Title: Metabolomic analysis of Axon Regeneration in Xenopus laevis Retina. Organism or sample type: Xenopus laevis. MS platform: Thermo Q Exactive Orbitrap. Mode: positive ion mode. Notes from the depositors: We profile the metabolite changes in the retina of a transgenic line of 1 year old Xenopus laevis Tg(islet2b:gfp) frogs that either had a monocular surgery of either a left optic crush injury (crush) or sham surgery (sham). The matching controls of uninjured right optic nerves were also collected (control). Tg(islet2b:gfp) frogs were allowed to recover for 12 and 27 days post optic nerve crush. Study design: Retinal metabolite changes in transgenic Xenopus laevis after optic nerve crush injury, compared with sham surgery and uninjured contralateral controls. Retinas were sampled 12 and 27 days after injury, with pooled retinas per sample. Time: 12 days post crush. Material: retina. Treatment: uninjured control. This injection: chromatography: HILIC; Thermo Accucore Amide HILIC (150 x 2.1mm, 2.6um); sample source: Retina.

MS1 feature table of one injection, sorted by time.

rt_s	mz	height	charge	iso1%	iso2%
173	368.288	1.4e5	-	-	-
173	420.331	1.3e5	-	-	-
174	69.045	1.1e6	-	-	-
174	84.058	7.0e5	-	-	-
176	120.056	3.4e5	-	-	-
176	79.030	1.8e5	-	-	-
177	136.050	4.3e5	-	-	-
180	96.056	3.2e5	-	-	-
180	94.065	3.0e5	-	-	-
181	208.117	4.1e5	1	11	-
181	91.054	1.6e5	-	-	-
181	347.130	1.5e5	-	-	-
181	536.364	1.4e5	-	-	-
183	346.309	7.6e5	-	-	-
183	320.288	6.6e5	1	22	-
183	84.058	6.5e5	-	-	-
183	282.315	6.3e5	-	-	-
183	318.278	4.5e5	-	-	-
183	273.166	4.3e5	-	-	-
183	284.337	3.8e5	1	24	-
183	312.289	3.4e5	1	18	-
183	320.294	3.3e5	-	-	-
183	277.113	3.0e5	-	-	-
183	296.294	2.4e5	-	-	-
183	228.232	2.0e5	-	-	-
183	167.154	1.8e5	-	-	-
183	332.270	1.7e5	-	-	-
183	279.083	1.6e5	-	-	-
183	284.343	1.6e5	-	-	-
183	172.169	1.5e5	-	-	-
183	203.175	1.4e5	-	-	-
183	354.148	1.3e5	-	-	-
186	284.322	5.5e5	-	-	-
186	284.341	2.1e5	-	-	-
186	83.053	1.3e5	-	-	-
187	84.058	6.7e5	-	-	-
188	82.049	6.2e5	-	-	-
188	97.076	5.2e5	-	-	-
190	80.050	3.8e5	-	-	-
191	122.096	2.3e5	-	-	-
191	156.138	1.3e5	-	-	-
192	83.056	2.9e5	-	-	-
193	83.053	1.3e5	-	-	-
194	69.045	1.3e6	-	-	-
194	284.322	3.4e5	-	-	-
194	285.327	2.2e5	-	-	-
195	299.305	1.1e6	-	-	-
195	228.268	9.7e5	1	16	-
195	258.278	7.3e5	1	20	-
195	312.216	2.9e5	1	22	-
195	230.247	2.7e5	1	18	-
195	334.286	2.0e5	1	27	-
195	79.030	1.7e5	-	-	-
196	314.304	7.5e5	1	19	-
196	272.277	2.0e5	-	-	-
198	84.058	6.7e5	-	-	-
200	233.174	2.7e5	-	-	-
200	83.056	2.6e5	-	-	-
200	278.232	2.2e5	-	-	-
201	271.274	1.0e6	-	-	-
201	313.320	9.6e5	1	20	-
201	285.289	8.7e5	-	-	-
201	250.201	5.9e5	-	-	-
201	193.133	3.9e5	-	-	-
201	148.096	2.7e5	-	-	-
201	286.310	2.4e5	1	27	-
201	272.258	1.5e5	-	-	-
202	210.169	1.4e5	-	-	-
203	69.045	9.9e5	-	-	-
206	102.128	6.7e5	-	-	-
207	84.058	6.3e5	-	-	-
210	284.324	1.7e5	-	-	-
210	286.293	1.5e5	-	-	-
211	130.159	1.1e6	-	-	-
212	83.062	5.7e5	-	-	-
212	296.294	1.5e5	-	-	-
217	316.320	3.3e5	1	20	-
217	357.347	1.4e5	-	-	-
218	139.123	1.3e6	-	-	-
218	378.197	8.8e5	1	27	-
218	102.128	7.6e5	-	-	-
218	195.149	7.0e5	1	7	-
218	114.128	5.1e5	-	-	-
218	284.206	4.9e5	-	-	-
218	199.001	3.7e5	-	-	-
218	101.108	3.6e5	-	-	-
218	284.322	2.7e5	-	-	-
218	566.344	2.6e5	-	-	-
218	100.040	2.6e5	-	-	-
218	336.310	2.5e5	-	-	-
218	610.370	2.1e5	-	-	-
218	326.377	1.7e5	-	-	-
218	478.292	1.6e5	-	-	-
218	200.996	1.4e5	-	-	-
218	131.162	1.3e5	-	-	-
220	138.066	1.5e6	1	8	-
220	95.024	5.8e5	-	-	-
220	67.030	1.7e5	-	-	-
224	294.227	1.5e5	-	-	-
226	171.149	1.3e5	-	-	-
227	113.107	1.1e6	-	-	-
227	83.086	1.5e5	-	-	-
228	101.116	1.5e6	-	-	-
228	102.128	7.5e5	-	-	-
228	83.068	2.0e5	-	-	-
228	191.154	1.5e5	-	-	-
229	84.058	6.3e5	-	-	-
229	71.025	5.2e5	-	-	-
229	143.081	1.3e5	-	-	-
233	222.169	5.2e5	-	-	-
233	278.066	3.3e5	2	42	-
233	195.122	3.0e5	-	-	-
234	146.117	1.4e6	1	8	-
234	158.154	9.9e5	-	-	-
234	155.118	8.9e5	1	8	-
234	88.112	7.7e5	-	-	-
234	143.118	6.7e5	1	11	-
234	127.123	5.9e5	1	7	-
234	263.088	5.2e5	1	17	-
234	196.206	4.5e5	-	-	-
234	282.315	4.3e5	-	-	-
234	153.138	2.8e5	-	-	-
234	144.138	2.5e5	-	-	-
234	353.144	2.3e5	1	28	-
234	124.112	2.2e5	-	-	-
234	210.160	2.1e5	-	-	-
234	166.122	2.0e5	-	-	-
234	196.144	2.0e5	-	-	-
234	277.113	1.9e5	-	-	-
234	343.295	1.8e5	-	-	-
234	296.294	1.5e5	-	-	-
234	178.122	1.5e5	-	-	-
234	217.104	1.5e5	-	-	-
236	95.024	5.1e5	1	5	-
238	84.081	2.3e5	-	-	-
238	159.157	1.4e5	-	-	-
238	124.087	1.3e5	-	-	-
240	101.071	3.7e5	-	-	-
241	112.095	2.1e5	-	-	-
243	158.154	1.0e6	-	-	-
243	102.128	9.3e5	1	8	-
243	182.128	3.8e5	-	-	-
243	99.092	2.4e5	-	-	-
243	315.263	1.7e5	-	-	-
243	158.117	1.4e5	-	-	-
244	141.102	4.0e5	1	10	-
244	80.050	3.1e5	-	-	-
245	168.113	5.1e5	-	-	-
245	98.043	1.4e5	-	-	-
249	84.058	5.4e5	1	7	-
249	159.112	2.1e5	-	-	-
251	91.114	6.1e5	-	-	-
251	95.024	5.4e5	-	-	-
251	83.056	2.4e5	-	-	-
252	96.064	6.3e5	-	-	-
252	84.058	6.0e5	1	6	-
253	119.126	1.4e6	1	4	-
253	202.180	1.7e5	-	-	-
254	114.111	8.5e5	1	3	-
254	146.117	5.2e5	-	-	-
254	141.102	4.9e5	-	-	-
254	122.096	3.1e5	-	-	-
254	212.152	2.7e5	-	-	-
254	263.088	2.5e5	-	-	-
254	87.056	2.1e5	-	-	-
254	109.076	1.8e5	-	-	-
254	170.128	1.6e5	-	-	-
254	282.315	1.3e5	-	-	-
254	396.208	1.3e5	-	-	-
255	74.061	1.9e5	-	-	-
255	115.087	1.4e5	-	-	-
257	157.097	2.2e5	-	-	-
257	83.053	1.4e5	-	-	-
258	117.113	6.2e5	-	-	-
259	100.087	1.2e6	1	6	-
261	84.081	1.9e5	-	-	-
263	105.043	8.1e5	-	-	-
265	155.087	8.5e5	-	-	-
266	84.058	5.3e5	-	-	-
268	165.051	1.0e6	1	8	17
268	278.066	9.9e5	2	40	-
269	225.071	1.3e6	1	10	16
269	196.003	1.0e6	1	6	-
269	129.102	9.6e5	1	7	-
269	168.126	8.7e5	1	7	31
269	206.077	6.7e5	1	8	16
269	131.081	6.4e5	-	-	-
269	254.159	4.8e5	-	-	-
269	222.054	2.9e5	-	-	-
269	160.133	1.9e5	-	-	-
269	171.112	1.9e5	-	-	-
269	130.122	1.8e5	-	-	-
269	226.072	1.7e5	-	-	-
269	256.024	1.5e5	-	-	-
269	212.985	1.4e5	-	-	-
269	140.095	1.4e5	-	-	-
269	124.076	1.4e5	-	-	-
269	224.175	1.3e5	-	-	-
270	237.030	2.9e5	-	-	-
270	184.045	2.4e5	1	14	-
